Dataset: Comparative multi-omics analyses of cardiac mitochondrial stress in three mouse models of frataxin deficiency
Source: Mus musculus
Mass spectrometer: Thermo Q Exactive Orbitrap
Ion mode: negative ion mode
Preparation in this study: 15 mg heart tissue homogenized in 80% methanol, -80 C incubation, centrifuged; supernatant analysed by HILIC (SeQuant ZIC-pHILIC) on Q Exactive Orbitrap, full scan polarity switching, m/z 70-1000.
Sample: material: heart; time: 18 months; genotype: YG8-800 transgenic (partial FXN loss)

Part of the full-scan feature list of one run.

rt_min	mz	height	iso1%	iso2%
8.83	542.329	8.6e4	32	-
8.83	540.350	8.5e4	38	-
8.83	544.309	4.1e4	-	-
8.83	461.248	3.9e4	-	-
8.83	538.370	3.7e4	-	-
8.83	154.037	3.6e4	-	-
8.83	82.030	3.3e4	-	-
8.83	222.098	3.2e4	-	-
8.83	701.455	3.1e4	-	-
8.83	341.219	2.8e4	-	-
8.83	463.228	2.7e4	-	-
8.83	145.062	2.4e4	-	-
8.83	377.266	2.4e4	-	-
8.83	175.025	2.1e4	-	-
8.83	253.217	2.1e4	-	-
8.85	169.098	2.6e5	8	-
8.85	381.224	2.1e5	20	-
8.85	182.013	1.7e5	-	-
8.85	144.103	9.5e4	-	-
8.85	99.045	6.6e4	-	-
8.85	204.124	5.0e4	-	-
8.85	184.061	4.4e4	-	-
8.85	132.066	3.8e4	-	-
8.85	141.011	3.5e4	-	-
8.85	250.129	3.4e4	-	-
8.85	221.116	2.8e4	-	-
8.85	133.014	2.5e4	-	-
8.85	166.026	2.4e4	-	-
8.85	344.132	2.3e4	-	-
8.85	161.010	2.3e4	-	-
8.85	177.019	2.3e4	-	-
8.85	262.129	2.2e4	-	-
8.87	183.027	1.7e5	-	-
8.87	201.088	1.2e5	-	-
8.87	217.119	4.6e4	-	-
8.87	171.077	4.1e4	-	-
8.87	122.033	3.6e4	-	-
8.87	345.094	2.6e4	-	-
8.87	139.007	2.1e4	-	-
8.89	118.051	1.0e5	-	-
